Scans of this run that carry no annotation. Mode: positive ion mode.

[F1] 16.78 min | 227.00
strong (>30%): 85.93 180.89 198.97 209.05
medium (5-30%): 135.99 143.06 152.92 170.90 182.90 184.37 210.14 226.93
weak (<5%): 69.17 80.94 100.21 112.78 113.96 128.93 148.94 151.97 154.07 196.74 198.00 216.08 224.28

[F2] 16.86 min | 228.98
strong (>30%): 128.74 146.73 200.14 210.21 211.00 228.69
medium (5-30%): 82.95 85.92 87.02 110.82 140.75 145.45 153.93 175.19 181.97 192.87 198.67 213.39
weak (<5%): 68.18 70.80 100.62 108.16 142.88 143.96 185.67 186.70 204.41 209.43

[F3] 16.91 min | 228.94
strong (>30%): 128.86 146.68 199.99 210.98
medium (5-30%): 70.55 82.97 85.97 87.02 140.59 153.88 182.18 182.92 192.99 209.90
weak (<5%): 113.99 143.81 144.85 152.62 154.95 172.00 173.04 183.96 188.77 199.21 201.06 204.43 229.13

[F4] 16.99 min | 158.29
strong (>30%): 124.78 128.65 129.96 140.76 145.94 147.13
medium (5-30%): 54.87 70.88 71.83 88.61 96.86 106.72 112.01 114.47 117.17 124.13 130.75 147.85 150.44 158.05
weak (<5%): 80.32 91.00 107.94 125.87 131.58 135.68 148.83 155.77

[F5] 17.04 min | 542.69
strong (>30%): 280.55 318.80 332.89 335.25 336.43 347.98 355.67 367.87 385.14 392.10 421.43 446.53 496.82 505.66 542.82
medium (5-30%): 215.13 281.87 298.48 319.71 341.49 345.80 383.89 405.12 407.10 427.98 448.26 495.50 524.78

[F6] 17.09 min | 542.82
strong (>30%): 269.91 282.80 301.45 318.74 329.96 335.34 336.18 419.04 429.21 450.19 453.31 496.75 505.78 513.92 523.98 524.74
medium (5-30%): 330.89 334.62 336.84 340.92 350.08 388.93 393.23 421.52 423.18 435.76 498.59 519.74

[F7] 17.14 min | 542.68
strong (>30%): 318.33 336.58 400.90 445.20 446.61 452.78 486.95 495.94 508.56 512.88
medium (5-30%): 330.95 335.32 357.43 364.76 370.48 373.56 402.10 423.00 454.51 458.00 468.86 486.22 489.58 515.24 524.81 525.43 528.72 530.23

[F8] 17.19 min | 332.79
strong (>30%): 332.81
medium (5-30%): 218.81 287.26 297.14 301.67 304.26 305.01 311.49 313.46 314.71
weak (<5%): 152.25 159.26 160.77 174.09 211.72 218.12 222.76 226.78 252.65 260.67 267.75 272.70 277.12 282.34 295.02 305.85 321.02 323.05

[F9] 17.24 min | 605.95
strong (>30%): 297.17 470.12 588.78
medium (5-30%): 320.89 325.92 341.81 389.68 459.21 461.21 494.04 533.49 547.96 557.43 560.33 561.32 569.88 577.23 587.16 587.94

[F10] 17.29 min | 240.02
strong (>30%): 181.11 197.99
medium (5-30%): 169.28 222.01
weak (<5%): 119.19 168.34 180.46 193.81

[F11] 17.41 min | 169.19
strong (>30%): 168.94
medium (5-30%): 126.79

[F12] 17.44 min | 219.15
strong (>30%): 120.09 190.88
medium (5-30%): 173.88 203.09
weak (<5%): 121.00 159.89 175.97 189.58

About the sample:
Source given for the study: lichen-associated bacterial communities
MS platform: Ion trap LC/MS Thermo
Preparation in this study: Bacterial extracts analysed by LC-MS on a Thermo ion trap instrument in positive ionisation mode.
Sample: method: positive mode, ion trap LC-MS
Project: lichen-associated bacterial communities extracts positive mode
MassIVE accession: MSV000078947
